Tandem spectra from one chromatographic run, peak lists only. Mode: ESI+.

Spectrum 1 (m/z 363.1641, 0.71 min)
| m/z | Abundance |
| ---: | ---: |
| 81.0409 | 4 |
| 109.9928 | 4 |
| 149.0236 | 48 |
| 177.7943 | 4 |
| 189.0812 | 4 |
| 224.9397 | 4 |
| 290.8039 | 4 |
| 312.6967 | 4 |
| 345.1992 | 4 |
| 363.1638 | 100 |

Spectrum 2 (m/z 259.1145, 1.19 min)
| m/z | Abundance |
| ---: | ---: |
| 194.9431 | 6 |
| 217.9619 | 5 |
| 259.1149 | 100 |

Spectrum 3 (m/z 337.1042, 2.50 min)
| m/z | Abundance |
| ---: | ---: |
| 275.7944 | 3 |
| 337.1042 | 100 |

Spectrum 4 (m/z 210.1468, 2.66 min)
| m/z | Abundance |
| ---: | ---: |
| 84.9596 | 2 |
| 86.9559 | 2 |
| 87.0442 | 7 |
| 100.9695 | 1 |
| 144.9610 | 2 |
| 145.9928 | 3 |
| 151.0394 | 7 |
| 168.0778 | 1 |
| 186.9648 | 2 |
| 192.1028 | 16 |
| 210.1467 | 100 |

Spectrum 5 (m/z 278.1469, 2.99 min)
| m/z | Abundance |
| ---: | ---: |
| 82.8662 | 2 |
| 126.1049 | 2 |
| 213.9224 | 25 |
| 236.9404 | 3 |
| 278.1470 | 100 |

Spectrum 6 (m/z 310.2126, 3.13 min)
| m/z | Abundance |
| ---: | ---: |
| 101.0598 | 100 |
| 250.1778 | 47 |
| 268.1444 | 5 |
| 293.1938 | 4 |

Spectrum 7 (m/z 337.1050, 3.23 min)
| m/z | Abundance |
| ---: | ---: |
| 239.1412 | 3 |
| 293.7077 | 3 |
| 337.1043 | 100 |

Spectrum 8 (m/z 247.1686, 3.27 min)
| m/z | Abundance |
| ---: | ---: |
| 124.0871 | 100 |
| 148.0872 | 4 |
| 168.0717 | 19 |
| 247.1679 | 14 |

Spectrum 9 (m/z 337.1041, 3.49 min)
| m/z | Abundance |
| ---: | ---: |
| 87.0442 | 6 |
| 97.8775 | 3 |
| 181.0117 | 4 |
| 237.1024 | 4 |
| 279.1488 | 14 |
| 337.1043 | 100 |

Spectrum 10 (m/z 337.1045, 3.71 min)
| m/z | Abundance |
| ---: | ---: |
| 85.0649 | 3 |
| 119.0818 | 4 |
| 127.1565 | 3 |
| 183.0917 | 5 |
| 221.1074 | 4 |
| 337.1055 | 100 |

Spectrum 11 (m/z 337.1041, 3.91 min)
| m/z | Abundance |
| ---: | ---: |
| 140.8938 | 3 |
| 194.8995 | 3 |
| 226.9689 | 3 |
| 337.1044 | 100 |

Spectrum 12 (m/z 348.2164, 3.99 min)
| m/z | Abundance |
| ---: | ---: |
| 203.1065 | 11 |
| 220.1310 | 36 |
| 222.1105 | 17 |
| 236.1264 | 1 |
| 251.7557 | 1 |
| 313.1795 | 1 |
| 330.2094 | 1 |
| 331.1900 | 20 |
| 348.2148 | 100 |

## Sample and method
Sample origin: Amycolatopsis
Acquired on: Q-Exactive
Preparation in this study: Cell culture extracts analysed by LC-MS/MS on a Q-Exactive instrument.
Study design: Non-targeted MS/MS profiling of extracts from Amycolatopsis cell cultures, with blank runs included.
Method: Q-Exactive LC-MS/MS
Material: cell culture extract
Study: Amycolatopsis Extracts
Tags: Amycolatopsis, LC-MS/MS, extracts
